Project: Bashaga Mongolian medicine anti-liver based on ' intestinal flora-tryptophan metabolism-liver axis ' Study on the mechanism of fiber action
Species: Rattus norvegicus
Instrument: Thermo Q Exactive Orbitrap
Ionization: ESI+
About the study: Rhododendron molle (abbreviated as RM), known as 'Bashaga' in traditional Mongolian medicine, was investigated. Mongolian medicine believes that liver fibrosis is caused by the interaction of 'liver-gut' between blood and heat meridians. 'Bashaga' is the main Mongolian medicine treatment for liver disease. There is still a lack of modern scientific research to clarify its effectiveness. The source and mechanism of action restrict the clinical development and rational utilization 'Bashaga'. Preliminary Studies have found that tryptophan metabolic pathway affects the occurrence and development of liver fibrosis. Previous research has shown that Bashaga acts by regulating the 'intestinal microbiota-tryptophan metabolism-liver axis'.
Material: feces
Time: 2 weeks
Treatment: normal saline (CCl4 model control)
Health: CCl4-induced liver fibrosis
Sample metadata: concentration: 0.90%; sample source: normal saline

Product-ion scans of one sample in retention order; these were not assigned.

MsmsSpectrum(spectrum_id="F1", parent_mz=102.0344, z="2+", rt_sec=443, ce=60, peaks=[
    (56.966, 430),
    (58.066, 999),
    (60.045, 461),
    (61.040, 460),
    (61.049, 150),
    (67.511, 131),
    (74.097, 189),
    (76.516, 91),
    (79.019, 78),
    (88.024, 94)
])

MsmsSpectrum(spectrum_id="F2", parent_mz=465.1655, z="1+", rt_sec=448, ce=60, peaks=[
    (52.966, 77),
    (133.157, 108),
    (411.984, 118),
    (465.166, 999)
])

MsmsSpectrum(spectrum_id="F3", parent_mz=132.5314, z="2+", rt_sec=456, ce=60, peaks=[
    (88.005, 131),
    (89.003, 999),
    (97.010, 148),
    (98.008, 923),
    (100.511, 374),
    (109.516, 109),
    (115.964, 141),
    (117.960, 759),
    (118.968, 244),
    (135.970, 246)
])

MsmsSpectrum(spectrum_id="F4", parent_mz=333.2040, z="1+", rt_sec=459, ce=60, peaks=[
    (60.670, 468),
    (76.758, 511),
    (79.491, 525),
    (86.164, 504),
    (92.303, 999),
    (92.308, 560),
    (116.518, 489),
    (221.295, 476),
    (249.879, 468),
    (273.909, 551)
])

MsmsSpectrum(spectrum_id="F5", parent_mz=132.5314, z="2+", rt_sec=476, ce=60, peaks=[
    (88.005, 131),
    (89.003, 999),
    (97.010, 119),
    (98.008, 940),
    (100.511, 326),
    (109.516, 122),
    (115.965, 137),
    (117.960, 688),
    (118.968, 235),
    (135.970, 232)
])

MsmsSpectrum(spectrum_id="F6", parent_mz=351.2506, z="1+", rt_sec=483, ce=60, peaks=[
    (76.052, 66),
    (189.073, 78),
    (335.794, 71),
    (351.250, 999)
])

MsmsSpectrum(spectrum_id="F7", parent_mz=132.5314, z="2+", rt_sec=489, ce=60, peaks=[
    (88.005, 139),
    (89.003, 869),
    (97.010, 128),
    (98.008, 999),
    (100.511, 365),
    (109.516, 129),
    (115.964, 158),
    (117.960, 731),
    (118.968, 245),
    (135.970, 228)
])

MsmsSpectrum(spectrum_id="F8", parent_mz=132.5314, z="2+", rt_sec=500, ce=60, peaks=[
    (89.003, 839),
    (97.010, 167),
    (98.008, 999),
    (100.511, 330),
    (107.013, 124),
    (109.516, 146),
    (115.964, 154),
    (117.960, 818),
    (118.968, 269),
    (135.970, 251)
])

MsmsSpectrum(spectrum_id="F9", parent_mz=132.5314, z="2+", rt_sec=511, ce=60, peaks=[
    (88.005, 165),
    (89.003, 999),
    (97.010, 133),
    (98.008, 971),
    (100.510, 370),
    (109.516, 123),
    (115.965, 152),
    (117.960, 810),
    (118.968, 262),
    (135.970, 256)
])

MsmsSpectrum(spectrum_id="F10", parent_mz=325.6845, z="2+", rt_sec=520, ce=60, peaks=[
    (55.055, 150),
    (74.938, 187),
    (116.972, 164),
    (155.019, 227),
    (171.014, 999),
    (210.884, 229),
    (228.894, 144),
    (261.895, 203),
    (303.179, 126),
    (308.186, 82)
])

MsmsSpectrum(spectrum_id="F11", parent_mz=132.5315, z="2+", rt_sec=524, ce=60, peaks=[
    (88.005, 162),
    (89.003, 999),
    (97.010, 134),
    (98.008, 985),
    (100.511, 410),
    (109.516, 124),
    (115.964, 157),
    (117.960, 744),
    (118.968, 246),
    (135.970, 227)
])

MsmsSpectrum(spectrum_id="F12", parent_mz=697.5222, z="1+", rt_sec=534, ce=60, peaks=[
    (64.323, 60),
    (70.095, 56),
    (92.303, 270),
    (97.701, 65),
    (115.783, 58),
    (158.319, 67),
    (177.469, 59),
    (207.580, 66),
    (520.854, 66),
    (697.524, 999)
])

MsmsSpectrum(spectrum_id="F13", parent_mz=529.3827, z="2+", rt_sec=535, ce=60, peaks=[
    (85.102, 161),
    (87.045, 253),
    (89.060, 999),
    (92.305, 58),
    (102.068, 43),
    (133.086, 463),
    (177.113, 121),
    (520.854, 39),
    (1029.983, 38)
])

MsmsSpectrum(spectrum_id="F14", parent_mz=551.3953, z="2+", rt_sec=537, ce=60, peaks=[
    (89.060, 999),
    (131.115, 111),
    (133.086, 246),
    (143.479, 135),
    (314.577, 123),
    (573.115, 157),
    (824.419, 192)
])

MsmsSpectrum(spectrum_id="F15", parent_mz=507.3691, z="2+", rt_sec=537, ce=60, peaks=[
    (71.086, 174),
    (73.029, 328),
    (73.066, 37),
    (80.055, 40),
    (85.102, 117),
    (87.045, 243),
    (89.060, 999),
    (92.302, 35),
    (133.086, 420),
    (177.112, 151)
])

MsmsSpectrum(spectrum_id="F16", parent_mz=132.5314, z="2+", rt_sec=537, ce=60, peaks=[
    (88.005, 140),
    (89.003, 999),
    (97.010, 129),
    (98.008, 909),
    (100.510, 400),
    (109.516, 109),
    (115.964, 152),
    (117.960, 756),
    (118.968, 241),
    (135.970, 239)
])

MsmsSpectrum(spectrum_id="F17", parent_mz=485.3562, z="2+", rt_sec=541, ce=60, peaks=[
    (71.086, 203),
    (73.029, 328),
    (73.066, 45),
    (80.055, 48),
    (85.102, 107),
    (87.045, 202),
    (89.060, 999),
    (92.304, 99),
    (133.086, 493),
    (177.113, 137)
])

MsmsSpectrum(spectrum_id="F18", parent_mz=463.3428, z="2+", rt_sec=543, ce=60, peaks=[
    (71.086, 191),
    (73.029, 318),
    (73.066, 86),
    (85.102, 124),
    (87.045, 138),
    (89.060, 999),
    (102.068, 34),
    (124.081, 32),
    (133.086, 469),
    (177.112, 134)
])

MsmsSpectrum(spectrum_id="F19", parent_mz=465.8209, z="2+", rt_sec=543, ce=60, peaks=[
    (69.071, 123),
    (71.086, 350),
    (89.060, 999),
    (92.302, 147),
    (92.307, 143),
    (133.086, 317),
    (525.292, 114),
    (569.310, 167),
    (613.341, 308),
    (657.368, 155)
])

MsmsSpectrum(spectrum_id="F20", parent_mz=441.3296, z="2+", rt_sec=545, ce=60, peaks=[
    (67.055, 139),
    (71.086, 219),
    (73.029, 385),
    (81.071, 158),
    (87.045, 191),
    (89.060, 999),
    (95.086, 318),
    (98.985, 541),
    (133.086, 444),
    (155.010, 224)
])

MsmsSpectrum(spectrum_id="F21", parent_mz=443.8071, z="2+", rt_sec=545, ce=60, peaks=[
    (71.086, 271),
    (81.071, 121),
    (89.060, 999),
    (92.302, 128),
    (133.086, 298),
    (165.091, 153),
    (525.291, 162),
    (569.316, 373),
    (613.338, 285),
    (869.577, 122)
])

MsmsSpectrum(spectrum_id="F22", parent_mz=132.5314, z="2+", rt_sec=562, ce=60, peaks=[
    (88.005, 153),
    (89.003, 999),
    (97.010, 130),
    (98.008, 977),
    (100.511, 362),
    (109.516, 120),
    (115.964, 166),
    (117.960, 759),
    (118.968, 267),
    (135.970, 235)
])

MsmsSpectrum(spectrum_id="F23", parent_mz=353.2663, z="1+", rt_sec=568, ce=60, peaks=[
    (155.887, 38),
    (237.298, 41),
    (244.172, 38),
    (353.266, 999)
])

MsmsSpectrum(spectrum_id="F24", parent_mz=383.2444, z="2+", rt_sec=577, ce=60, peaks=[
    (55.055, 367),
    (67.055, 999),
    (79.055, 259),
    (81.071, 769),
    (91.055, 260),
    (93.070, 233),
    (95.086, 495),
    (131.000, 299),
    (140.985, 225),
    (157.016, 230)
])

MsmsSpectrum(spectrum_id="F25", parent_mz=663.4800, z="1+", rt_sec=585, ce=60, peaks=[
    (55.055, 71),
    (69.071, 88),
    (143.107, 72),
    (663.481, 999)
])

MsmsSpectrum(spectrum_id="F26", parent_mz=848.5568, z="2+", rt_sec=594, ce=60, peaks=[
    (133.086, 226),
    (177.112, 55),
    (306.943, 32),
    (309.279, 999),
    (310.282, 117),
    (391.515, 31),
    (468.191, 32),
    (529.520, 33),
    (664.520, 33),
    (751.108, 37)
])

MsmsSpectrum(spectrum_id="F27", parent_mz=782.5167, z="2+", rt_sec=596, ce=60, peaks=[
    (133.086, 195),
    (184.074, 227),
    (309.279, 999),
    (310.283, 59),
    (350.202, 47),
    (421.450, 46),
    (520.786, 55),
    (630.610, 47),
    (897.771, 48),
    (1085.586, 52)
])

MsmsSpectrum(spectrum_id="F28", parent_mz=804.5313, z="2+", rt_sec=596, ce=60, peaks=[
    (133.086, 215),
    (177.112, 35),
    (309.279, 999),
    (310.282, 114),
    (520.892, 37),
    (536.855, 35),
    (610.932, 34),
    (624.306, 34),
    (1486.059, 41)
])

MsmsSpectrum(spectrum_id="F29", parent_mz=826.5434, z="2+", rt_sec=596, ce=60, peaks=[
    (133.087, 251),
    (177.112, 59),
    (287.146, 34),
    (309.279, 999),
    (310.283, 48),
    (409.650, 33),
    (444.331, 35),
    (826.547, 56)
])

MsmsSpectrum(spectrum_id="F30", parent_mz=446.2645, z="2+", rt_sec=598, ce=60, peaks=[
    (87.045, 451),
    (92.304, 348),
    (106.065, 172),
    (118.066, 209),
    (146.096, 999),
    (180.128, 519),
    (204.139, 209),
    (232.151, 178),
    (319.216, 291),
    (423.265, 203)
])

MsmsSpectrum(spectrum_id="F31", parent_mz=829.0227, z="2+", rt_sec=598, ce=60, peaks=[
    (309.279, 999),
    (310.286, 67),
    (385.449, 71),
    (437.232, 121),
    (520.904, 76),
    (734.374, 59),
    (917.483, 65),
    (1331.748, 706),
    (1332.746, 230),
    (1375.807, 107)
])

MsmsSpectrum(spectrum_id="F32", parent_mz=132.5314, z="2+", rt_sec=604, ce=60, peaks=[
    (88.005, 154),
    (89.003, 940),
    (97.010, 140),
    (98.008, 999),
    (100.511, 335),
    (109.516, 119),
    (115.964, 139),
    (117.960, 744),
    (118.968, 228),
    (135.970, 226)
])

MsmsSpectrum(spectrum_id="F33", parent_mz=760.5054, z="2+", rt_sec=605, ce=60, peaks=[
    (111.044, 166),
    (125.000, 63),
    (133.087, 233),
    (184.074, 130),
    (309.279, 999),
    (440.987, 42),
    (777.941, 50),
    (1348.020, 40),
    (1396.906, 46),
    (1427.833, 50)
])

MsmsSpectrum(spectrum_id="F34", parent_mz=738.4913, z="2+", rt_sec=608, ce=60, peaks=[
    (109.102, 47),
    (111.045, 45),
    (133.086, 260),
    (177.113, 129),
    (309.279, 999),
    (310.282, 72),
    (485.531, 42),
    (772.546, 44),
    (1184.473, 51),
    (1445.850, 41)
])

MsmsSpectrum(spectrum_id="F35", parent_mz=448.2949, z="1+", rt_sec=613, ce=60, peaks=[
    (62.031, 48),
    (172.049, 71),
    (222.807, 61),
    (299.235, 999),
    (448.295, 948)
])

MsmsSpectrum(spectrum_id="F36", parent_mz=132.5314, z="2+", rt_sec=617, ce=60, peaks=[
    (88.005, 143),
    (89.003, 925),
    (97.010, 132),
    (98.008, 999),
    (100.510, 344),
    (109.516, 139),
    (115.964, 157),
    (117.960, 888),
    (118.968, 255),
    (135.970, 237)
])

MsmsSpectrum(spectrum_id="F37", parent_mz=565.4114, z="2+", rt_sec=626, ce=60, peaks=[
    (85.102, 241),
    (87.045, 215),
    (89.060, 999),
    (92.304, 300),
    (102.068, 71),
    (109.929, 66),
    (133.086, 552),
    (177.112, 111),
    (729.128, 66),
    (959.462, 68)
])

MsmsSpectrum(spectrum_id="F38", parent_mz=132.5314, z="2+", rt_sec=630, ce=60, peaks=[
    (88.005, 156),
    (89.003, 889),
    (97.010, 139),
    (98.008, 999),
    (100.511, 372),
    (109.516, 126),
    (115.964, 146),
    (117.960, 803),
    (118.968, 253),
    (135.970, 232)
])

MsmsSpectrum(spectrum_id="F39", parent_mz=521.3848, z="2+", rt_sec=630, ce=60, peaks=[
    (73.029, 309),
    (73.066, 40),
    (85.102, 150),
    (87.045, 191),
    (89.060, 999),
    (92.303, 134),
    (133.086, 453),
    (134.089, 33),
    (177.112, 115),
    (570.430, 39)
])

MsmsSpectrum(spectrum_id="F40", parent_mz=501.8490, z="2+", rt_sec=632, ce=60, peaks=[
    (71.086, 248),
    (85.102, 85),
    (87.045, 98),
    (89.060, 999),
    (92.306, 239),
    (133.086, 321),
    (569.314, 105),
    (613.340, 244),
    (657.364, 219),
    (701.392, 205)
])

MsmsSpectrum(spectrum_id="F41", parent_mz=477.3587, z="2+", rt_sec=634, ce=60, peaks=[
    (71.086, 179),
    (73.029, 306),
    (73.066, 73),
    (80.055, 41),
    (85.102, 98),
    (87.045, 102),
    (89.060, 999),
    (92.303, 94),
    (133.086, 410),
    (177.113, 116)
])

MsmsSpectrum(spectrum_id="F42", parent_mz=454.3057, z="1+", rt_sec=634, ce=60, peaks=[
    (73.029, 147),
    (85.102, 85),
    (128.035, 90),
    (217.123, 88),
    (233.944, 91),
    (319.260, 197),
    (395.272, 110),
    (454.302, 999)
])

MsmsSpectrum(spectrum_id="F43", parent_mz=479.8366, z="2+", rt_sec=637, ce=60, peaks=[
    (69.071, 109),
    (71.086, 341),
    (85.102, 98),
    (89.060, 999),
    (133.087, 365),
    (525.287, 217),
    (569.315, 215),
    (613.340, 388),
    (657.367, 394),
    (701.391, 98)
])

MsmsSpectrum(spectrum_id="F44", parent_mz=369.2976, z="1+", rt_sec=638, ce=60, peaks=[
    (52.081, 35),
    (55.055, 36),
    (67.055, 61),
    (79.055, 44),
    (81.071, 72),
    (91.055, 65),
    (95.050, 42),
    (101.942, 40),
    (188.220, 46),
    (369.298, 999)
])

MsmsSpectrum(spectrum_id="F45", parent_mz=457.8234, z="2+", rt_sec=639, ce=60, peaks=[
    (69.071, 135),
    (71.086, 300),
    (85.102, 182),
    (89.060, 999),
    (133.086, 346),
    (525.291, 281),
    (569.319, 236),
    (613.340, 274),
    (657.367, 233),
    (701.392, 140)
])

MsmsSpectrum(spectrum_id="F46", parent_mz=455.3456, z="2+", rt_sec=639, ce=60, peaks=[
    (71.086, 217),
    (73.029, 297),
    (73.066, 38),
    (80.055, 69),
    (85.102, 148),
    (87.045, 115),
    (89.060, 999),
    (102.068, 70),
    (133.086, 385),
    (177.112, 143)
])

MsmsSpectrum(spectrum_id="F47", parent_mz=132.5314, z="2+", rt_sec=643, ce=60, peaks=[
    (88.005, 150),
    (89.003, 907),
    (97.010, 156),
    (98.008, 999),
    (100.510, 355),
    (109.516, 131),
    (115.964, 142),
    (117.960, 824),
    (118.968, 227),
    (135.970, 233)
])

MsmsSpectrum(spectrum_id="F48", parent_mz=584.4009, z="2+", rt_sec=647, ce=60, peaks=[
    (81.071, 101),
    (83.050, 49),
    (87.045, 176),
    (89.060, 300),
    (92.306, 56),
    (95.086, 67),
    (99.045, 111),
    (133.086, 147),
    (283.263, 999),
    (284.267, 131)
])

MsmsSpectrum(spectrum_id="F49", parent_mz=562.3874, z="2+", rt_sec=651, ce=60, peaks=[
    (81.071, 50),
    (87.045, 224),
    (89.060, 317),
    (92.306, 117),
    (95.086, 88),
    (99.045, 86),
    (111.044, 45),
    (133.086, 129),
    (283.263, 999),
    (284.267, 144)
])

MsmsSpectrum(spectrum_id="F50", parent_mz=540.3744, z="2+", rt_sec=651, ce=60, peaks=[
    (81.071, 84),
    (87.045, 179),
    (89.060, 311),
    (95.086, 100),
    (99.045, 108),
    (111.044, 61),
    (133.086, 157),
    (177.112, 53),
    (283.263, 999),
    (284.267, 150)
])

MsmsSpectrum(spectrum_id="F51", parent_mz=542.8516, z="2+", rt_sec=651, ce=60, peaks=[
    (81.071, 104),
    (87.045, 441),
    (89.060, 222),
    (95.086, 122),
    (99.045, 136),
    (283.263, 999),
    (284.266, 159),
    (785.412, 717),
    (786.417, 225),
    (829.440, 195)
])

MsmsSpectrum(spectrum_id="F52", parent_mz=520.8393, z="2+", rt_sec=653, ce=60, peaks=[
    (81.071, 101),
    (89.061, 160),
    (95.086, 124),
    (283.263, 999),
    (284.266, 154),
    (741.388, 652),
    (742.391, 171),
    (785.412, 243),
    (847.540, 97),
    (891.558, 92)
])

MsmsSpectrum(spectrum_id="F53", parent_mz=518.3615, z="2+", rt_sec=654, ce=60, peaks=[
    (81.071, 94),
    (85.102, 73),
    (87.045, 199),
    (89.060, 347),
    (92.304, 89),
    (95.086, 133),
    (99.044, 104),
    (133.086, 152),
    (283.263, 999),
    (284.266, 122)
])

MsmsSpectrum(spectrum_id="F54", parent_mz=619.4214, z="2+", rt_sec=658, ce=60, peaks=[
    (87.045, 211),
    (89.060, 408),
    (92.306, 52),
    (93.071, 72),
    (95.086, 132),
    (99.045, 212),
    (111.044, 60),
    (133.086, 173),
    (309.279, 999),
    (310.283, 134)
])

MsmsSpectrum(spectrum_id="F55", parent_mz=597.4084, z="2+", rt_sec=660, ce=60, peaks=[
    (83.086, 95),
    (87.045, 201),
    (89.060, 400),
    (93.071, 85),
    (95.086, 126),
    (99.045, 214),
    (111.044, 75),
    (133.086, 186),
    (309.279, 999),
    (310.282, 159)
])

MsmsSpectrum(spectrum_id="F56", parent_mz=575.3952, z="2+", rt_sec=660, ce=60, peaks=[
    (81.071, 242),
    (83.086, 100),
    (87.045, 206),
    (89.060, 394),
    (93.071, 107),
    (95.086, 154),
    (99.045, 196),
    (133.086, 203),
    (309.279, 999),
    (310.282, 142)
])

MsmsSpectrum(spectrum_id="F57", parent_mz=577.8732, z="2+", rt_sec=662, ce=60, peaks=[
    (81.071, 262),
    (83.086, 156),
    (89.060, 200),
    (95.086, 161),
    (99.045, 202),
    (309.279, 976),
    (310.282, 166),
    (829.438, 999),
    (830.442, 311),
    (873.449, 195)
])

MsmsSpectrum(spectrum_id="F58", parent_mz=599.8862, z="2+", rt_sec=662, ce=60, peaks=[
    (87.045, 738),
    (89.060, 571),
    (93.070, 92),
    (95.086, 218),
    (99.045, 193),
    (133.086, 202),
    (309.279, 999),
    (310.282, 263),
    (873.464, 913),
    (874.465, 317)
])

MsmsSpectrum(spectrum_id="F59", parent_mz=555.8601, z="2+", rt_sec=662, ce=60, peaks=[
    (81.071, 232),
    (83.086, 177),
    (89.060, 329),
    (95.086, 170),
    (99.045, 210),
    (309.279, 917),
    (310.282, 158),
    (785.413, 999),
    (786.412, 297),
    (829.438, 298)
])

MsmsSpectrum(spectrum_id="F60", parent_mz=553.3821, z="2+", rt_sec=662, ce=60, peaks=[
    (79.055, 110),
    (81.071, 232),
    (83.086, 120),
    (87.045, 216),
    (89.060, 421),
    (95.086, 158),
    (99.045, 218),
    (133.086, 223),
    (309.279, 999),
    (310.283, 160)
])

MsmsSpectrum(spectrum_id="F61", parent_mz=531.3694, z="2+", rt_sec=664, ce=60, peaks=[
    (79.055, 138),
    (81.071, 211),
    (83.086, 133),
    (87.045, 235),
    (89.060, 386),
    (95.086, 147),
    (99.045, 200),
    (133.086, 190),
    (309.279, 999),
    (310.282, 138)
])

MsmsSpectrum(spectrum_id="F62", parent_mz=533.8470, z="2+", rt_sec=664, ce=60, peaks=[
    (79.055, 220),
    (81.071, 292),
    (89.060, 196),
    (93.071, 190),
    (95.086, 221),
    (99.045, 192),
    (309.279, 859),
    (741.387, 999),
    (742.390, 321),
    (785.410, 384)
])

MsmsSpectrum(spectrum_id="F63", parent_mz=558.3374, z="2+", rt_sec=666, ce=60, peaks=[
    (87.045, 92),
    (89.060, 51),
    (92.306, 107),
    (217.076, 27),
    (309.278, 32),
    (548.648, 28),
    (558.339, 999),
    (789.447, 47),
    (1093.681, 190),
    (1094.692, 49)
])

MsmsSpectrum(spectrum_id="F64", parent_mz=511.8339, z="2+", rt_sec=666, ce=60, peaks=[
    (79.055, 236),
    (81.071, 300),
    (89.060, 390),
    (93.070, 202),
    (95.086, 240),
    (309.278, 912),
    (697.361, 999),
    (698.363, 281),
    (741.386, 571),
    (1005.626, 234)
])

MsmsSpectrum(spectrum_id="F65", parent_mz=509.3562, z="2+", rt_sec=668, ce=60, peaks=[
    (81.071, 254),
    (83.086, 162),
    (87.045, 245),
    (89.060, 499),
    (93.070, 129),
    (95.086, 234),
    (99.045, 205),
    (133.086, 297),
    (309.279, 999),
    (310.282, 211)
])

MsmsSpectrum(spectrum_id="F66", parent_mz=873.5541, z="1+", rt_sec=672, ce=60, peaks=[
    (78.994, 15),
    (97.057, 21),
    (97.062, 32),
    (726.873, 17),
    (873.555, 999)
])

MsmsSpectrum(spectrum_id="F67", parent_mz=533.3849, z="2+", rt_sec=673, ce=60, peaks=[
    (79.055, 167),
    (81.071, 245),
    (83.086, 149),
    (87.045, 136),
    (89.060, 536),
    (95.086, 187),
    (133.086, 285),
    (309.279, 999),
    (310.282, 119),
    (741.387, 144)
])

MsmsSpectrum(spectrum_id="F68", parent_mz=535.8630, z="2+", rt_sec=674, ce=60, peaks=[
    (79.055, 136),
    (81.071, 153),
    (89.060, 162),
    (92.304, 568),
    (95.086, 241),
    (309.279, 954),
    (745.420, 999),
    (746.420, 368),
    (789.448, 277),
    (1049.655, 325)
])

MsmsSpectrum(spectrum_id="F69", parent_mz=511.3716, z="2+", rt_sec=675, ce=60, peaks=[
    (79.055, 146),
    (81.071, 273),
    (83.086, 195),
    (87.045, 129),
    (89.060, 569),
    (93.071, 151),
    (95.086, 200),
    (133.086, 362),
    (309.279, 999),
    (310.282, 179)
])

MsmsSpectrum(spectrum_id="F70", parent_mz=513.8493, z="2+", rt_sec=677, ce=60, peaks=[
    (79.055, 158),
    (81.071, 321),
    (87.045, 187),
    (89.060, 396),
    (92.303, 214),
    (133.086, 367),
    (309.280, 997),
    (701.393, 999),
    (745.413, 468),
    (1005.629, 178)
])

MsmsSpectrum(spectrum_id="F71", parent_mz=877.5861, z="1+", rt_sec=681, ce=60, peaks=[
    (184.106, 35),
    (430.237, 28),
    (552.676, 32),
    (877.584, 999)
])

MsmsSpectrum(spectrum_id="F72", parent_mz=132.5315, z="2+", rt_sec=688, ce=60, peaks=[
    (88.005, 149),
    (89.003, 952),
    (97.010, 169),
    (98.008, 999),
    (100.510, 377),
    (109.516, 133),
    (115.964, 143),
    (117.960, 789),
    (118.968, 249),
    (135.970, 247)
])

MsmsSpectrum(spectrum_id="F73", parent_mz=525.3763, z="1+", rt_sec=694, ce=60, peaks=[
    (57.390, 21),
    (58.375, 37),
    (92.304, 137),
    (134.192, 21),
    (151.588, 22),
    (165.386, 25),
    (177.336, 23),
    (208.174, 24),
    (209.699, 21),
    (525.377, 999)
])

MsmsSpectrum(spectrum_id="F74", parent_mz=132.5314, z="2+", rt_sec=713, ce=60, peaks=[
    (88.005, 117),
    (89.003, 999),
    (97.010, 133),
    (98.008, 896),
    (100.511, 384),
    (109.516, 132),
    (115.965, 149),
    (117.960, 759),
    (118.968, 223),
    (135.970, 220)
])

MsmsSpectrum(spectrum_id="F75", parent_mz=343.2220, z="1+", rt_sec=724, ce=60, peaks=[
    (74.776, 117),
    (92.303, 187),
    (103.831, 122),
    (103.878, 132),
    (122.490, 136),
    (147.575, 131),
    (159.621, 115),
    (186.622, 139),
    (247.042, 131),
    (343.224, 999)
])

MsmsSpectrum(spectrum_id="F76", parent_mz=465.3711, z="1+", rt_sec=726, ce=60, peaks=[
    (54.966, 98),
    (96.968, 109),
    (270.308, 132),
    (465.367, 999)
])

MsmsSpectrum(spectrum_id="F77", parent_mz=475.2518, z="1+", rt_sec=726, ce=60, peaks=[
    (59.050, 109),
    (392.850, 92),
    (429.247, 122),
    (475.251, 999)
])

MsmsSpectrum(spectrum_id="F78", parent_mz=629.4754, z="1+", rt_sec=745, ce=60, peaks=[
    (55.055, 97),
    (69.010, 116),
    (228.230, 121),
    (412.883, 135),
    (629.473, 999)
])

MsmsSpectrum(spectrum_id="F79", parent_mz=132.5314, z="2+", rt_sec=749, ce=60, peaks=[
    (88.005, 146),
    (89.003, 956),
    (97.010, 133),
    (98.008, 999),
    (100.510, 404),
    (109.516, 140),
    (115.964, 169),
    (117.960, 821),
    (118.968, 241),
    (135.970, 225)
])

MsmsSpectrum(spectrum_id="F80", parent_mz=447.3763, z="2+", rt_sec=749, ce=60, peaks=[
    (92.305, 189),
    (107.967, 801),
    (109.102, 173),
    (121.065, 276),
    (137.096, 231),
    (164.083, 160),
    (165.091, 999),
    (166.095, 563),
    (429.369, 192),
    (447.381, 382)
])

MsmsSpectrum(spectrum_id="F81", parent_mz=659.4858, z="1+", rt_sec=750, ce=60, peaks=[
    (59.050, 78),
    (87.045, 206),
    (87.056, 105),
    (357.835, 126),
    (365.231, 155),
    (499.311, 105),
    (520.889, 109),
    (659.486, 999)
])

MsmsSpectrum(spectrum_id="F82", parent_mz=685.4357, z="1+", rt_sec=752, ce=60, peaks=[
    (67.055, 394),
    (81.071, 529),
    (91.055, 404),
    (93.070, 475),
    (105.071, 391),
    (107.086, 432),
    (119.086, 538),
    (502.793, 306),
    (588.575, 296),
    (685.426, 999)
])

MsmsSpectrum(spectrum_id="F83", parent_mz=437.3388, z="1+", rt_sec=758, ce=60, peaks=[
    (78.977, 19),
    (190.052, 21),
    (192.175, 19),
    (332.204, 20),
    (437.339, 999)
])

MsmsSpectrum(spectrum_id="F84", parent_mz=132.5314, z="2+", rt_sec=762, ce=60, peaks=[
    (88.005, 124),
    (89.003, 822),
    (97.010, 141),
    (98.008, 999),
    (100.511, 366),
    (109.516, 165),
    (115.964, 143),
    (117.960, 696),
    (118.968, 225),
    (135.970, 219)
])

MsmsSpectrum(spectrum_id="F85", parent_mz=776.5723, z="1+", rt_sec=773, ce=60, peaks=[
    (57.071, 897),
    (59.050, 999),
    (71.086, 462),
    (77.956, 485),
    (89.060, 975),
    (91.058, 864),
    (163.832, 457),
    (363.056, 543),
    (597.363, 651)
])

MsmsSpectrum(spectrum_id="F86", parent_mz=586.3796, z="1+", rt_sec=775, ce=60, peaks=[
    (59.050, 837),
    (73.029, 784),
    (79.002, 83),
    (87.045, 999)
])

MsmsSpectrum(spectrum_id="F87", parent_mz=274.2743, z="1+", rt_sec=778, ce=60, peaks=[
    (50.997, 90),
    (57.071, 230),
    (70.066, 101),
    (73.074, 95),
    (88.076, 183),
    (107.967, 160),
    (234.171, 107),
    (274.273, 999)
])
